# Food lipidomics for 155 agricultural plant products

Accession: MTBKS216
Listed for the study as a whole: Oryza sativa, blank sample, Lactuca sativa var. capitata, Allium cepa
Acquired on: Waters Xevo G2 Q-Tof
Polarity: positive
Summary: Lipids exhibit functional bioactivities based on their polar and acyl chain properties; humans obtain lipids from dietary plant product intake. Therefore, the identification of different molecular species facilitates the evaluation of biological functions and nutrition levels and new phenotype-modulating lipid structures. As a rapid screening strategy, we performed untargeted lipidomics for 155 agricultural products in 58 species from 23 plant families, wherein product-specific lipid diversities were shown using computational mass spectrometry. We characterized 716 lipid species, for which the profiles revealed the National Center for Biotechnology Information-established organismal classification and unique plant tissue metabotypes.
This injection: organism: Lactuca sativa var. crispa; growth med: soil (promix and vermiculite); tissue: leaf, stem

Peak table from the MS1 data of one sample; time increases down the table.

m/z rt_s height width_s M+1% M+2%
678.468 153 3.8e3 6 - -
371.101 154 8.7e3 5 37 -
617.416 154 1.9e3 8 - -
840.535 154 1.9e3 5 47 -
636.421 155 3.6e3 5 36 -
828.536 156 1.2e4 7 48 -
1077.556 156 2.6e3 6 - -
369.299 156 1.9e3 5 - -
824.547 156 1.9e3 8 44 -
786.488 158 1.8e4 5 55 11
1077.221 158 3.0e3 5 37 -
282.221 159 1.1e4 4 - -
601.422 162 2.6e5 5 44 10
491.349 162 2.5e3 3 29 -
602.348 162 1.9e3 3 - -
228.196 163 3.2e3 3 - -
987.597 163 1.7e3 3 29 -
1071.561 163 1.7e3 4 134 -
804.537 166 7.9e3 6 41 -
842.549 166 2.9e3 7 48 -
762.489 167 2.3e4 4 27 4
284.294 167 1.5e4 4 18 -
800.508 167 5.0e3 5 - -
599.406 167 2.7e3 9 - -
228.195 171 2.1e3 3 18 -
1071.566 171 2.0e3 5 186 -
491.350 172 1.7e3 6 33 -
585.424 173 2.2e3 8 - -
806.537 174 8.3e3 7 43 -
848.581 174 5.7e3 6 54 -
433.798 174 2.6e3 8 42 -
446.123 175 2.0e3 5 - -
1066.234 176 2.6e3 3 165 -
310.310 176 2.1e3 5 - -
824.555 177 1.1e4 5 48 16
776.509 177 6.9e3 4 50 19
829.504 177 2.0e3 5 - -
773.521 177 6.2e3 5 47 14
611.468 177 5.6e3 6 50 10
813.516 177 3.1e3 6 54 26
814.515 177 2.0e3 6 40 -
808.560 178 5.4e3 5 57 17
371.101 178 2.8e3 3 - -
629.202 179 2.4e3 4 - -
789.516 179 2.1e3 6 80 23
813.527 179 2.7e3 3 62 30
435.304 183 2.6e3 9 33 -
433.796 183 2.2e3 8 - -
850.597 184 1.4e4 7 49 17
434.804 184 5.2e3 8 53 -
599.406 184 3.0e3 7 - -
442.802 184 2.7e3 6 45 -
585.428 186 1.6e4 8 38 -
808.552 186 1.5e4 10 48 -
421.778 186 2.2e3 6 - -
391.283 188 3.4e4 7 26 -
149.022 188 1.1e4 7 9 -
584.420 188 9.3e3 10 - -
167.033 188 5.9e3 6 6 -
279.159 188 5.0e3 7 - -
424.791 189 2.3e3 9 - -
395.365 190 8.1e3 5 - -
592.457 190 6.2e3 5 - -
371.314 190 2.6e3 5 34 -
848.576 190 3.8e3 13 65 -
796.553 190 2.1e3 10 - -
755.524 190 1.7e3 4 - -
848.586 191 3.2e3 10 78 -
856.525 192 1.5e5 4 51 20
807.536 192 2.2e3 5 - -
784.549 193 3.3e4 6 43 11
826.596 193 1.2e4 7 50 -
339.269 193 3.8e3 6 23 -
430.800 193 3.7e3 7 53 -
422.804 193 3.6e3 8 61 -
409.780 193 3.4e3 4 50 -
401.780 193 2.8e3 6 35 -
926.588 194 4.6e3 4 - -
779.521 194 3.6e3 6 43 -
383.367 196 1.1e4 5 - -
580.457 196 6.5e3 4 31 -
312.323 196 4.1e3 5 - -
395.366 198 1.5e4 5 32 -
592.457 198 1.5e4 5 46 -
738.507 198 9.5e3 3 47 -
832.523 198 7.1e3 5 - -
521.116 199 2.9e3 7 - -
255.213 199 1.7e3 6 - -
338.340 201 1.0e5 4 26 4
808.543 201 7.3e3 10 77 -
851.598 201 5.9e3 10 - -
425.799 201 5.0e3 10 51 -
321.314 201 3.4e3 4 - -
404.778 202 2.4e3 6 69 -
334.265 202 1.9e3 6 31 -
818.560 202 1.7e3 4 - -
397.381 203 4.6e4 8 34 -
859.542 203 3.9e4 6 39 -
595.475 203 1.4e4 6 6 -
755.520 203 5.4e3 6 14 -
875.556 203 4.3e3 5 - -
369.370 205 2.8e3 7 - -
953.564 207 2.3e4 5 - -
549.407 207 1.0e4 7 46 -
551.423 208 2.3e5 7 43 10
568.425 208 4.5e4 9 - -
569.431 208 3.4e4 9 32 -
740.522 208 9.9e3 5 - -
567.419 208 9.0e3 11 - -
399.345 208 5.3e3 7 28 -
345.256 208 4.1e3 9 32 -
614.424 208 3.2e3 8 - -
429.315 208 2.5e3 7 - -
834.535 210 8.1e4 9 45 -
725.491 210 1.0e4 8 - -
533.412 210 8.0e3 9 49 -
765.522 210 5.3e3 9 - -
776.536 210 5.2e3 13 - -
786.538 210 2.5e3 10 - -
757.528 210 1.9e3 8 - -
955.612 212 5.1e5 6 - -
743.479 212 5.2e4 7 44 -
572.472 212 2.6e4 7 - -
325.346 212 2.2e4 7 - -
776.528 212 5.8e3 13 - -
850.539 212 5.3e3 7 - -
752.513 212 3.7e3 16 36 -
445.365 212 2.2e3 10 - -
860.548 215 1.3e4 8 - -
859.529 215 2.8e3 6 - -
778.530 217 4.7e5 8 49 -
1523.013 217 1.6e4 8 - -
781.539 217 1.3e4 13 - -
738.495 217 5.0e3 6 - -
810.534 217 3.6e3 9 - -
777.506 217 2.9e3 9 - -
415.355 217 1.7e3 13 - -
762.521 219 9.4e4 13 47 -
573.484 219 6.4e4 18 41 -
745.494 219 5.5e4 13 44 -
1489.001 219 5.1e3 6 - -
551.421 221 8.2e4 9 47 -
726.500 221 7.3e4 11 47 -
597.483 221 1.6e4 9 - -
767.533 221 1.1e4 6 - -
710.479 221 4.9e3 6 - -
570.428 221 2.4e3 9 - -
742.524 221 1.9e3 10 - -
956.622 223 2.3e5 9 58 20
575.500 223 5.9e4 19 - -
754.533 223 4.3e4 9 52 -
701.489 223 6.1e3 11 - -
1581.017 223 4.7e3 7 - -
712.484 223 2.4e3 9 38 -
792.557 227 2.2e6 9 49 -
780.549 227 5.2e5 11 49 -
1567.080 227 1.6e5 7 - -
795.567 227 5.7e4 11 - -
335.257 227 2.6e4 9 - -
595.469 227 1.7e4 13 - -
776.534 227 1.4e4 9 - -
757.522 227 1.3e4 7 - -
613.409 227 3.5e3 7 - -
738.504 230 1.0e5 6 48 -
764.539 230 5.7e4 9 - -
747.513 230 3.7e4 9 43 -
576.504 230 2.1e4 17 - -
1465.020 230 1.8e4 9 88 40
730.532 230 1.7e4 8 34 -
742.535 230 1.6e4 11 51 -
703.506 230 1.5e4 11 - -
1527.057 230 8.7e3 6 - -
766.547 230 7.4e3 11 - -
1478.020 230 7.0e3 13 - -
862.563 230 6.8e3 6 - -
1485.018 230 6.4e3 9 - -
1503.039 230 4.9e3 15 - -
700.494 230 2.3e3 9 - -
1432.978 230 2.0e3 13 - -
932.625 232 3.9e5 8 53 -
728.519 232 4.6e4 8 40 -
1491.039 232 1.7e4 17 100 51
549.485 232 1.6e4 13 - -
599.501 232 8.7e3 8 - -
770.560 232 8.5e3 9 - -
711.494 232 6.8e3 8 71 -
748.529 232 3.6e3 13 - -
1439.001 232 2.2e3 16 - -
958.641 234 1.1e5 7 - -
717.568 234 3.8e4 9 - -
429.372 234 1.8e4 22 23 -
702.503 234 1.5e4 15 - -
806.559 234 6.0e3 13 46 76
1441.024 234 4.7e3 9 - -
1479.050 236 5.3e3 15 139 -
1504.043 236 4.2e3 13 - -
551.425 236 3.4e3 9 - -
425.798 236 2.8e3 17 - -
1515.092 236 2.6e3 15 - -
334.263 236 2.6e3 17 49 -
404.777 236 1.7e3 17 - -
756.549 238 9.4e5 9 45 -
794.574 238 5.7e5 7 49 15
714.504 238 1.4e5 9 44 -
615.496 238 7.7e4 7 - -
759.557 238 2.5e4 9 - -
1538.111 238 2.3e4 7 95 -
551.500 238 1.8e4 7 - -
1560.105 238 1.5e4 15 - -
1564.129 238 1.3e4 7 - -
723.512 238 8.1e3 13 - -
1505.070 238 5.0e3 7 85 50
864.578 238 3.5e3 17 - -
1536.093 238 3.4e3 7 - -
1518.091 238 3.0e3 17 - -
908.628 238 2.4e3 11 - -
598.492 238 2.2e3 13 - -
1430.015 238 1.9e3 13 44 -
783.390 238 1.9e3 11 - -
782.565 240 9.3e5 9 47 14
740.520 240 1.7e5 6 49 -
704.520 240 6.9e4 8 46 12
1469.055 240 3.5e4 11 94 52
744.550 240 2.6e4 9 44 -
577.515 240 2.5e4 9 40 -
766.557 240 2.4e4 11 - -
1443.038 240 1.7e4 11 89 35
1496.064 240 1.6e4 11 101 45
687.495 240 1.5e4 8 45 9
1522.082 240 1.3e4 6 - -
749.530 240 1.2e4 13 46 -
1524.090 240 5.6e3 8 - -
1531.099 240 3.7e3 6 - -
1532.083 240 3.5e3 11 - -
1490.033 240 2.5e3 17 - -
1456.046 240 2.5e3 17 - -
840.617 240 2.5e3 13 - -
1483.054 240 2.3e3 9 - -
688.491 243 3.5e3 11 39 -
934.642 245 2.1e5 8 56 -
732.551 245 4.0e4 8 44 -
730.536 245 1.0e4 10 - -
313.274 245 2.7e3 10 - -
808.578 247 2.4e4 8 54 -
322.266 247 4.7e3 13 - -
690.500 247 3.0e3 12 - -
413.796 247 2.1e3 8 - -
713.504 247 1.7e3 8 - -
770.572 249 6.7e4 9 50 13
1540.127 249 6.8e3 9 81 -
592.501 249 4.4e3 9 - -
1514.115 249 4.3e3 11 - -
1446.058 249 4.1e3 13 - -
758.566 251 1.6e6 9 44 11
1516.129 251 6.4e4 9 - -
1474.085 251 5.2e4 7 84 40
1432.038 251 2.7e4 11 83 -
816.621 251 4.4e3 15 61 15
599.506 251 2.0e3 17 - -
1499.102 251 1.8e3 19 - -
716.520 253 3.2e5 9 45 11
796.590 253 1.7e5 9 51 17
960.661 253 5.6e4 13 60 22
617.512 253 2.3e4 9 - -
1537.130 253 5.8e3 13 109 -
1542.147 255 8.6e3 13 99 45
1501.109 255 4.4e3 9 43 -
1447.079 255 3.3e3 9 89 -
784.584 258 2.6e5 15 50 14
742.539 258 2.8e4 8 47 -
937.666 258 1.7e4 6 - -
579.533 258 4.7e3 8 - -
707.540 258 3.5e3 15 - -
747.569 258 2.7e3 13 24 -
630.508 260 5.4e4 8 46 10
822.610 260 6.7e3 11 - -
842.638 260 2.7e3 15 - -
1569.173 260 1.9e3 8 39 -
430.379 262 1.0e4 9 - -
429.372 262 7.9e3 13 - -
551.426 262 4.3e3 11 52 9
733.569 262 3.4e3 13 - -
603.533 262 2.6e3 15 - -
925.534 262 2.3e3 9 - -
715.520 262 2.3e3 9 - -
772.591 264 6.8e4 11 49 14
810.600 264 2.8e4 11 48 20
734.567 264 6.4e3 13 37 -
313.273 264 2.6e3 14 - -
594.518 264 2.0e3 7 - -
962.677 266 6.5e4 9 54 21
606.506 266 2.6e3 12 - -
907.521 268 3.9e5 12 73 39
798.608 268 4.4e4 8 47 15
718.538 268 4.9e3 12 - -
619.530 268 4.6e3 10 - -
569.435 268 3.2e3 14 45 -
568.424 268 2.5e3 12 - -
839.639 268 2.5e3 12 53 -
906.512 270 1.0e4 8 - -
905.516 270 3.2e3 8 - -
760.583 272 1.2e5 14 47 12
632.523 274 8.0e4 7 46 12
615.498 274 8.5e3 8 - -
896.675 274 3.3e3 7 - -
897.678 274 3.1e3 8 8 -
405.372 274 1.7e3 11 - -
963.582 276 8.4e3 7 - -
967.545 276 6.5e3 10 - -
988.700 276 2.4e3 11 43 -
824.624 276 2.3e3 6 38 -
744.553 277 2.0e4 6 43 14
597.484 277 4.6e3 10 38 -
786.599 279 2.3e5 11 49 14
844.654 279 2.9e3 6 - -
537.535 281 7.4e3 4 - -
770.570 281 3.9e3 12 - -
775.613 281 3.5e3 4 - -
786.503 281 2.1e3 8 - -
812.615 282 1.3e4 21 55 -
814.628 282 6.8e3 12 48 14
964.692 282 3.0e3 5 - -
907.520 283 5.0e4 7 74 45
885.555 285 1.8e3 13 34 -
613.481 286 2.2e3 8 - -
650.564 286 1.9e3 11 - -
608.523 288 6.0e4 7 40 9
816.653 288 5.5e4 7 50 14
429.372 288 1.0e4 9 36 -
591.498 288 9.0e3 7 39 -
654.606 288 6.7e3 9 - -
313.275 288 2.1e3 8 - -
335.257 288 2.1e3 7 - -
634.539 290 8.8e4 9 43 10
842.668 290 9.3e3 6 27 -
573.484 290 6.2e3 8 - -
800.623 290 5.2e3 15 74 24
618.518 290 4.3e3 9 23 -
337.272 290 3.8e3 8 - -
770.560 290 1.9e3 11 - -
445.366 292 4.8e3 9 - -
596.522 292 3.8e3 7 - -
675.566 292 2.2e3 9 - -
610.183 294 6.8e4 6 59 44
599.502 294 7.6e3 10 - -
891.527 295 2.0e4 5 78 42
890.519 295 3.2e3 8 - -
896.674 297 2.0e3 7 - -
788.614 298 1.8e4 11 46 13
663.452 303 3.3e4 6 50 -
830.673 303 1.0e4 7 50 -
680.479 303 8.8e3 8 54 -
909.539 303 7.2e3 7 50 31
721.509 303 4.5e3 6 - -
610.470 303 3.0e3 8 - -
551.422 303 2.7e3 12 - -
610.539 305 2.0e5 7 41 10
313.273 305 2.1e4 7 - -
593.511 305 9.6e3 7 34 -
615.496 305 8.9e3 7 - -
772.585 305 6.8e3 8 59 -
652.580 305 4.1e3 7 - -
338.275 305 2.6e3 7 - -
903.565 305 2.5e3 8 - -
263.236 305 2.4e3 5 - -
631.470 305 2.1e3 7 - -
624.556 305 1.8e3 9 - -
680.587 305 1.7e3 9 - -
409.382 306 5.5e3 10 36 -
486.430 306 2.7e3 9 - -
798.603 306 2.4e3 7 - -
760.590 306 2.4e3 7 43 -
575.502 308 2.7e4 10 40 -
636.558 308 1.4e4 5 42 -
814.631 308 1.3e4 9 42 -
565.565 308 7.5e3 9 - -
844.604 308 4.3e3 12 49 -
554.444 308 2.0e3 9 - -
885.551 310 5.2e4 7 62 -
654.602 310 2.4e4 5 24 -
953.600 310 1.7e3 8 - -
1548.142 312 7.2e3 4 78 -
1341.313 313 1.9e3 6 - -
893.540 314 6.8e5 9 69 37
895.423 315 3.5e3 8 - -
892.533 316 9.4e4 9 - -
570.443 316 7.6e3 9 44 12
937.531 316 4.3e3 7 66 54
844.685 317 5.2e4 8 53 16
682.635 317 5.1e3 8 - -
798.603 317 4.9e3 8 - -
891.528 317 4.2e3 7 - -
824.620 317 2.1e3 7 48 -
1018.741 318 1.1e4 8 57 23
907.523 318 5.2e3 9 75 -
788.621 318 4.2e3 5 43 -
951.590 318 1.7e3 23 - -
553.436 320 1.5e4 15 24 3
814.632 320 5.8e3 16 39 -
758.569 320 4.7e3 40 - -
